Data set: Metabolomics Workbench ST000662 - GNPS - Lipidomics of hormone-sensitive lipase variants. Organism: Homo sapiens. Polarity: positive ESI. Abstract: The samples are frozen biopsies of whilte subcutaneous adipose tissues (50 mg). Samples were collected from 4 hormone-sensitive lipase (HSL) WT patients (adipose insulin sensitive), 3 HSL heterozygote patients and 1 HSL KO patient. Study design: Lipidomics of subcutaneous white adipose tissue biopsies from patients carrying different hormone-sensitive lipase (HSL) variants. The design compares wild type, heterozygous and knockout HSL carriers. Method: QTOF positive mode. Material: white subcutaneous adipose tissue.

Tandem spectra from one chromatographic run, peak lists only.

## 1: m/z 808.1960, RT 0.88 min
strong (>30%): 614.181
medium (5-30%): 616.180

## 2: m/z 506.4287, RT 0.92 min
strong (>30%): 272.259
medium (5-30%): 506.424

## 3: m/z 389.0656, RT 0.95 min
strong (>30%): 116.969 195.036
medium (5-30%): 371.054 389.065
weak (<5%): 134.979

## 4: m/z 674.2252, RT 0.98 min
strong (>30%): 614.180 616.176
medium (5-30%): 674.232
weak (<5%): 557.165 665.951

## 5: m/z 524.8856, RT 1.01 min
strong (>30%): 508.385 524.887
medium (5-30%): 98.986 208.953 210.949 270.244 318.922 320.919 322.918 490.373
weak (<5%): 71.092 93.015 95.008 167.004 168.999 195.037 204.975 206.977 217.012 340.291 412.916 414.929 443.209 445.284 448.961 464.803 480.403 507.322 507.399 515.878 516.352 523.220

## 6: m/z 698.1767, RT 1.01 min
strong (>30%): 638.157 698.178
medium (5-30%): 521.138 594.168 656.169
weak (<5%): 689.472

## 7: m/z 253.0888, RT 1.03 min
strong (>30%): 59.064 116.969 195.036
medium (5-30%): 134.979 253.089

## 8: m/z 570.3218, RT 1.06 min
strong (>30%): 184.074 570.317
medium (5-30%): 460.212 535.409 553.418
weak (<5%): 59.067 177.110 185.072 212.233 376.342 385.278 553.379 561.883 562.388 564.387

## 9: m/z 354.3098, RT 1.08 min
strong (>30%): 59.065 337.191 354.312
medium (5-30%): 102.092 116.968 117.093 147.119 165.066 195.036 203.121 207.027 210.123 211.105 232.988 253.146 270.108 271.148 271.942 281.248 293.011 294.009 313.215 319.223 319.269 322.280 336.291 337.236
weak (<5%): 85.046 129.057 160.095 241.197 245.222 252.167 263.238 273.257 295.199

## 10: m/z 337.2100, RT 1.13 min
strong (>30%): 59.064 337.209
medium (5-30%): 235.061 236.133 279.091

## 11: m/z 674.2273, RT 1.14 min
strong (>30%): 614.180 616.176 674.228

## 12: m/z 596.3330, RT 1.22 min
strong (>30%): 184.073 596.333
weak (<5%): 536.213 537.251 578.424

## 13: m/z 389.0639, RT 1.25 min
strong (>30%): 116.968 195.036
medium (5-30%): 371.054 389.065
weak (<5%): 134.978

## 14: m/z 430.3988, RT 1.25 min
strong (>30%): 59.064 430.399
medium (5-30%): 116.967 235.180 236.143 236.187 333.296
weak (<5%): 195.033 195.041 237.083 389.177 413.319

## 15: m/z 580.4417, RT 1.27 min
strong (>30%): 580.441
medium (5-30%): 184.073 562.425
weak (<5%): 124.998 212.238 500.403 562.453 572.320 578.612

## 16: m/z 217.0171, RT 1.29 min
strong (>30%): 217.018
medium (5-30%): 98.976
weak (<5%): 55.057 58.073 59.064 69.074 74.931 83.052 111.118 114.917 115.960 116.967 129.071 147.128 157.027 158.012 158.025 159.087 161.115 173.082 175.142 199.171 200.145

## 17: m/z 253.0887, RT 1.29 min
strong (>30%): 59.064 116.969 195.036
medium (5-30%): 134.978 253.088

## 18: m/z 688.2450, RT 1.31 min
strong (>30%): 630.191
medium (5-30%): 628.195 688.243

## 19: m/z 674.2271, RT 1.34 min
strong (>30%): 614.180 616.177 674.226

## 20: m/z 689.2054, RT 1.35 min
strong (>30%): 631.194
medium (5-30%): 629.197 630.190 689.209

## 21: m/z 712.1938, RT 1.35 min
strong (>30%): 608.183 652.174 712.194
medium (5-30%): 593.157 607.176 670.182
weak (<5%): 631.193 640.174

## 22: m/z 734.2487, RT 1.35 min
strong (>30%): 616.177 630.193
medium (5-30%): 674.231 734.252

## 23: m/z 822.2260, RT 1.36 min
strong (>30%): 628.196 822.223
medium (5-30%): 616.175 630.190

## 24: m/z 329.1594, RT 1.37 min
strong (>30%): 187.111
medium (5-30%): 98.987 129.018 129.074 131.085 147.082 157.012 157.065 171.081 199.112 213.127 227.145 232.981 269.190 270.137
weak (<5%): 139.004 185.079 217.032

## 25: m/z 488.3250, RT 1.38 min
strong (>30%): 391.344 408.368 488.328
medium (5-30%): 133.089 195.123 471.295
weak (<5%): 429.141 447.229

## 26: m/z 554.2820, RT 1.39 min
strong (>30%): 413.266 554.285
medium (5-30%): 266.995 299.279 341.177 355.070 413.279 465.228 496.336 519.410 536.229 536.409 537.305 537.433 545.890
weak (<5%): 195.037 223.062 227.208 244.056 300.288 365.223 509.360 511.232 537.398

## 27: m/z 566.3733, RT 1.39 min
strong (>30%): 195.036 566.378
medium (5-30%): 116.968 371.049 372.057 372.220 505.204 531.427
weak (<5%): 548.410

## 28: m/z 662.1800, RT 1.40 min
strong (>30%): 633.182 662.185
medium (5-30%): 184.076 602.198 617.179
weak (<5%): 426.210 433.247 468.337 618.194 634.197 644.168

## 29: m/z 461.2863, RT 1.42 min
strong (>30%): 59.064 232.983 461.284
medium (5-30%): 148.893 195.037 318.187 364.347 417.182 443.345 444.341
weak (<5%): 116.971 146.874 317.181 379.163 400.944

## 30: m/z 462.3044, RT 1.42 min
strong (>30%): 59.063 232.983 299.256 427.309
medium (5-30%): 57.073 60.084 195.036 233.990 285.178 341.019 380.193 395.297 421.142 421.279 427.338 429.088 444.276 445.139 445.332
weak (<5%): 59.091
